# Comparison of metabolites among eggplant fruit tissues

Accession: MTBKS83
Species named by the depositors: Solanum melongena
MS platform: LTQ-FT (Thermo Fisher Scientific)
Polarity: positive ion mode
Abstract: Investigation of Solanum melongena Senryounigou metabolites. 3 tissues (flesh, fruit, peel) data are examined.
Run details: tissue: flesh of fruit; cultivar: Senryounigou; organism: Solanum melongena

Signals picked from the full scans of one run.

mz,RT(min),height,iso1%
810.393,3.73,9.4e2,-
570.828,3.73,6.4e2,-
392.288,3.73,6.2e2,-
1118.596,3.73,5.2e2,-
405.454,3.73,4.3e2,-
437.346,3.73,3.8e2,-
810.230,3.73,2.7e2,-
1102.828,3.79,3.3e2,-
377.041,3.84,8.3e2,-
469.363,3.84,3.8e2,-
551.373,3.84,3.7e2,-
376.019,3.89,1.1e3,-
1119.779,3.89,7.5e2,-
236.185,3.89,7.3e2,-
249.208,3.89,6.0e2,-
811.392,3.89,4.8e2,-
188.018,3.89,4.7e2,-
612.209,3.89,3.9e2,-
811.005,3.89,2.8e2,-
625.249,3.89,2.8e2,-
611.287,3.94,6.8e2,-
198.186,3.94,6.0e2,-
1119.647,3.94,4.9e2,-
266.228,3.94,4.0e2,-
559.342,3.94,3.5e2,-
811.945,3.94,3.0e2,-
540.966,3.94,2.6e2,-
1119.696,4.00,1.1e3,-
1147.669,4.00,5.3e2,-
1103.755,4.00,3.0e2,-
405.209,4.00,2.8e2,-
308.001,4.05,5.1e2,-
381.041,4.05,3.3e2,-
235.189,4.05,2.9e2,-
1103.788,4.10,3.4e2,-
1103.607,4.10,3.3e2,-
235.177,4.16,9.2e2,-
236.178,4.16,3.3e2,-
1148.722,4.16,2.3e2,-
294.264,4.21,9.2e2,-
1124.704,4.21,5.5e2,-
235.186,4.21,4.9e2,-
1118.773,4.26,1.2e3,-
608.274,4.26,5.6e2,-
382.029,4.26,4.6e2,-
436.342,4.31,1.2e3,-
470.358,4.31,5.3e2,-
377.042,4.36,6.7e2,-
552.355,4.42,8.7e2,-
309.998,4.42,5.0e2,-
607.266,4.42,3.9e2,-
1102.826,4.42,3.8e2,-
811.874,4.42,3.7e2,-
266.233,4.47,6.3e2,-
611.287,4.47,6.2e2,-
379.047,4.47,3.6e2,-
379.039,4.53,1.4e3,-
405.197,4.53,8.0e2,-
1140.659,4.53,6.6e2,-
551.331,4.53,4.9e2,-
391.263,4.53,3.9e2,-
376.019,4.58,8.8e2,-
1118.640,4.58,7.6e2,-
810.890,4.58,7.5e2,-
266.236,4.58,3.3e2,-
380.012,4.58,3.2e2,-
378.054,4.58,3.1e2,-
609.217,4.63,3.6e2,-
192.060,4.74,2.7e3,-
265.008,4.85,2.4e3,-
197.042,4.88,1.9e3,-
169.046,4.88,1.5e3,-
169.046,4.91,2.7e3,-
192.064,4.91,2.5e3,-
192.058,4.91,1.8e3,-
378.037,4.98,2.8e3,-
235.178,4.98,1.7e3,-
346.261,5.13,2.0e3,-
1118.729,5.18,2.2e3,-
391.285,5.18,1.9e3,-
810.372,5.18,1.2e3,74
609.308,5.18,1.1e3,-
1101.746,5.18,9.1e2,-
1101.615,5.18,7.3e2,-
609.256,5.23,2.1e3,-
376.028,5.23,1.3e3,-
609.267,5.23,8.8e2,-
609.242,5.23,7.8e2,-
380.032,5.27,2.9e3,-
810.441,5.27,9.2e2,95
235.184,5.27,8.7e2,-
1140.794,5.41,7.9e2,-
429.241,5.53,2.7e3,-
1139.567,5.57,2.5e3,-
290.841,5.57,2.1e3,-
290.853,5.60,2.1e3,-
206.881,5.60,1.2e3,-
374.814,5.64,1.9e3,-
384.150,6.20,2.9e3,-
649.178,6.20,2.8e3,-
325.127,6.20,2.7e3,-
342.144,6.20,2.3e3,-
204.086,6.20,2.3e3,-
361.134,6.20,1.8e3,-
325.139,6.20,1.5e3,-
343.127,6.20,9.4e2,-
162.559,6.23,2.7e3,-
307.102,6.23,2.6e3,-
487.150,6.23,2.5e3,-
342.132,6.23,1.3e3,-
391.284,6.27,1.9e3,-
705.184,6.30,2.9e3,-
885.249,6.30,2.9e3,-
864.320,6.30,2.3e3,-
219.027,6.30,1.8e3,-
360.139,6.37,2.1e3,-
723.160,6.37,2.0e3,-
1103.705,6.37,1.3e3,-
702.249,6.41,1.4e3,-
1139.739,6.41,1.1e3,-
1139.704,6.41,1.1e3,-
475.177,6.41,9.2e2,-
703.235,6.41,6.6e2,-
381.059,6.45,1.3e3,-
190.539,6.45,1.1e3,-
381.094,6.45,1.0e3,-
343.124,6.49,2.5e3,-
723.217,6.49,2.0e3,-
723.126,6.49,1.3e3,-
376.028,6.49,1.2e3,-
190.540,6.49,1.0e3,-
1102.788,6.49,1.0e3,-
378.041,6.49,9.8e2,-
360.170,6.49,8.8e2,-
380.038,6.49,8.4e2,-
360.159,6.52,2.5e3,-
381.065,6.52,1.3e3,-
351.126,6.52,1.0e3,-
1102.616,6.52,8.6e2,-
381.070,6.56,2.9e3,-
506.348,6.56,2.8e3,-
1216.761,6.56,2.8e3,-
723.234,6.56,1.7e3,-
264.074,6.56,1.2e3,-
723.174,6.56,9.9e2,-
376.019,6.56,9.4e2,-
380.022,6.56,5.3e2,-
383.078,6.60,1.0e3,-
204.087,6.73,8.4e2,-
810.964,6.73,8.3e2,-
981.978,6.77,1.2e3,-
376.048,6.77,9.9e2,-
378.021,6.77,6.7e2,-
810.945,6.91,2.6e3,-
609.267,6.91,2.4e3,-
1139.746,6.91,2.2e3,-
659.145,6.94,2.7e3,-
551.351,6.98,1.6e3,-
1118.632,7.11,8.0e2,-
379.039,7.16,1.6e3,-
1139.614,7.16,1.4e3,76
540.947,7.16,1.2e3,-
1101.822,7.16,8.9e2,-
391.274,7.16,5.8e2,-
906.430,7.20,1.9e3,127
810.963,7.20,1.2e3,-
210.061,7.25,1.7e3,-
378.027,7.25,1.5e3,-
284.099,7.25,1.1e3,-
423.017,7.30,1.1e3,-
436.343,7.30,1.1e3,-
376.019,7.30,1.0e3,-
626.284,7.30,6.1e2,-
1118.773,7.35,1.2e3,-
377.040,7.35,1.0e3,-
230.993,7.35,7.3e2,-
1103.617,7.35,5.2e2,-
204.087,7.35,5.2e2,-
235.176,7.39,1.1e3,-
376.032,7.39,8.3e2,-
236.184,7.39,6.8e2,-
1118.553,7.39,6.0e2,-
1139.473,7.39,5.5e2,-
609.321,7.39,4.8e2,-
378.016,7.44,1.1e3,-
1119.694,7.44,1.1e3,-
1118.641,7.44,1.1e3,-
249.206,7.44,8.0e2,-
304.641,7.44,7.9e2,-
378.045,7.49,1.0e3,-
377.042,7.49,6.9e2,-
1140.569,7.49,5.7e2,-
266.232,7.54,7.6e2,-
235.173,7.54,7.3e2,-
810.986,7.54,4.5e2,102
810.896,7.59,1.0e3,50
1140.706,7.59,1.0e3,31
360.151,7.59,8.7e2,-
1118.689,7.69,1.7e3,-
1142.662,7.69,8.7e2,-
392.287,7.74,5.4e2,-
379.039,7.79,1.6e3,-
1139.564,7.79,8.4e2,-
551.360,7.79,7.4e2,-
1139.702,7.83,1.4e3,-
381.036,7.88,9.9e2,-
1146.757,7.94,1.7e3,-
204.086,7.99,6.6e2,-
610.311,7.99,6.0e2,-
811.352,7.99,3.8e2,-
378.016,8.04,9.3e2,-
325.113,8.04,7.6e2,-
541.282,8.04,7.2e2,-
382.029,8.09,6.2e2,-
1124.687,8.09,6.0e2,-
377.030,8.09,4.7e2,-
429.239,8.09,4.5e2,-
1118.596,8.09,3.4e2,-
436.343,8.19,8.1e2,-
405.453,8.19,4.1e2,-
377.041,8.24,7.3e2,-
626.279,8.24,6.8e2,-
1146.719,8.24,3.7e2,-
1103.752,8.29,5.3e2,-
810.985,8.29,5.1e2,-
625.291,8.29,4.7e2,-
810.308,8.29,4.1e2,-
1120.696,8.29,3.5e2,-
1124.674,8.34,6.1e2,-
1141.621,8.34,5.5e2,-
810.504,8.34,3.6e2,-
325.114,8.39,5.3e2,-
540.612,8.44,1.3e3,-
204.087,8.44,6.2e2,-
188.018,8.44,5.6e2,-
405.208,8.49,3.2e2,-
376.019,8.60,9.3e2,-
380.012,8.60,3.4e2,-
204.087,8.70,6.2e2,-
429.240,8.70,4.9e2,-
378.029,8.75,6.3e2,-
540.947,8.85,1.8e3,-
810.394,8.85,8.6e2,-
376.032,8.85,7.0e2,-
1102.826,8.85,3.4e2,-
812.421,8.91,8.3e2,-
198.185,8.91,6.4e2,-
551.365,8.96,4.5e2,-
641.271,8.96,4.2e2,-
391.263,8.96,4.1e2,-
551.330,9.01,5.5e2,-
550.829,9.01,3.7e2,-
1118.596,9.01,3.7e2,-
1494.477,9.06,5.9e2,-
810.546,9.06,3.6e2,-
625.249,9.11,5.8e2,-
625.293,9.11,4.1e2,-
376.019,9.16,8.7e2,-
551.866,9.16,2.8e2,-
391.285,9.22,2.7e3,-
405.203,9.22,5.8e2,-
198.185,9.22,5.5e2,-
1103.623,9.22,3.6e2,-
540.947,9.27,1.4e3,-
436.342,9.32,6.0e2,-
1140.747,9.32,5.1e2,-
204.087,9.32,4.3e2,-
405.453,9.32,3.9e2,-
379.030,9.32,3.4e2,-
249.206,9.38,8.5e2,-
552.355,9.43,9.3e2,-
1123.702,9.43,5.2e2,-
811.944,9.43,3.5e2,-
224.186,9.49,4.7e2,-
609.215,9.54,2.7e2,-
1120.696,9.59,5.3e2,-
812.420,9.59,4.9e2,-
1118.552,9.64,5.0e2,-
551.374,9.69,5.0e2,-
540.612,9.75,1.3e3,-
1119.599,9.75,3.1e2,-
1147.813,9.75,3.0e2,-
380.010,9.75,2.6e2,-
294.264,9.85,1.0e3,-
1102.827,9.90,5.7e2,-
811.352,9.90,5.4e2,-
1101.863,9.90,5.2e2,-
1146.716,9.95,4.0e2,-
379.039,10.00,1.5e3,35
378.016,10.00,9.5e2,-
1104.700,10.00,5.4e2,-
1142.661,10.00,4.1e2,-
189.015,10.00,4.0e2,-
376.019,10.05,9.2e2,-
541.281,10.05,8.7e2,-
436.343,10.05,7.6e2,-
610.211,10.05,5.0e2,-
1139.702,10.10,1.1e3,-
377.042,10.10,7.4e2,-
391.295,10.10,5.1e2,-
1118.556,10.10,3.0e2,-
810.395,10.15,8.9e2,-
1119.777,10.20,9.7e2,-
1139.519,10.20,5.2e2,-
379.030,10.20,3.6e2,-
1102.580,10.25,5.2e2,-
236.180,10.25,3.7e2,-
304.641,10.30,7.8e2,-
551.833,10.30,4.3e2,-
609.205,10.30,3.6e2,-
609.320,10.35,4.0e2,-
376.019,10.40,1.0e3,-
810.897,10.40,9.0e2,-
236.184,10.40,7.4e2,-
470.358,10.40,5.6e2,-
611.287,10.45,9.1e2,-
613.160,10.50,2.1e3,-
378.016,10.50,9.0e2,-
307.076,10.50,4.1e2,-
304.641,10.56,7.9e2,-
1232.796,10.56,7.7e2,74
1120.696,10.56,4.6e2,-
625.291,10.56,3.8e2,-
380.013,10.56,2.7e2,-
391.273,10.60,5.4e2,-
304.648,10.60,3.8e2,-
1120.784,10.60,2.8e2,-
380.042,10.65,6.9e2,-
249.206,10.65,6.9e2,-
198.186,10.65,4.8e2,-
1118.597,10.65,4.3e2,-
266.233,10.70,7.3e2,-
1103.672,10.70,5.8e2,-
469.340,10.70,3.6e2,-
812.421,10.81,7.2e2,-
1147.672,10.81,4.8e2,-
1146.716,10.81,4.5e2,-
1146.673,10.81,3.9e2,-
625.248,10.81,3.3e2,-
551.331,10.86,3.4e2,-
551.854,10.91,2.0e3,-
1147.761,10.96,1.8e3,-
380.301,10.96,7.5e2,-
1142.662,10.96,4.1e2,-
811.944,10.96,4.0e2,-
436.343,11.01,9.7e2,-
611.289,11.01,8.4e2,-
522.378,11.01,5.4e2,-
540.612,11.06,1.1e3,-
376.019,11.06,9.6e2,-
552.355,11.06,8.2e2,-
1139.564,11.06,5.4e2,74
810.986,11.06,3.9e2,-
609.320,11.11,6.4e2,-
1147.851,11.11,4.8e2,-
1148.763,11.16,8.7e2,-
392.288,11.16,5.5e2,-
612.210,11.22,5.7e2,-
1119.643,11.22,5.6e2,-
811.329,11.22,5.0e2,-
1146.809,11.22,4.9e2,-
308.001,11.22,4.7e2,-
377.047,11.22,3.6e2,-
540.593,11.22,3.1e2,-
376.059,11.22,2.7e2,-
540.947,11.27,1.3e3,-
1119.818,11.27,9.6e2,-
1147.723,11.27,5.5e2,-
1118.854,11.27,4.9e2,-
304.644,11.27,4.0e2,-
1146.847,11.32,4.4e2,-
405.203,11.37,5.4e2,-
382.029,11.37,5.2e2,-
469.354,11.42,1.5e3,-
378.016,11.42,1.1e3,-
538.128,11.42,1.1e3,-
324.207,11.42,9.2e2,-
610.212,11.47,5.4e2,-
609.295,11.52,2.7e3,-
611.289,11.52,8.7e2,-
551.328,11.52,4.1e2,-
173.128,11.57,2.9e3,-
376.019,11.57,1.1e3,-
380.022,11.57,8.0e2,-
811.381,11.57,5.9e2,-
188.017,11.57,5.2e2,-
609.207,11.57,4.9e2,-
522.380,11.62,2.1e3,-
380.301,11.62,1.9e3,-
1101.615,11.62,1.5e3,97
1103.753,11.62,1.0e3,-
338.254,11.62,9.9e2,-
1139.570,11.62,9.8e2,-
377.041,11.62,7.5e2,-
173.127,11.62,7.1e2,-
376.053,11.62,6.9e2,-
625.249,11.62,6.8e2,-
1119.559,11.62,6.3e2,-
810.483,11.62,6.2e2,-
304.634,11.66,1.2e3,-
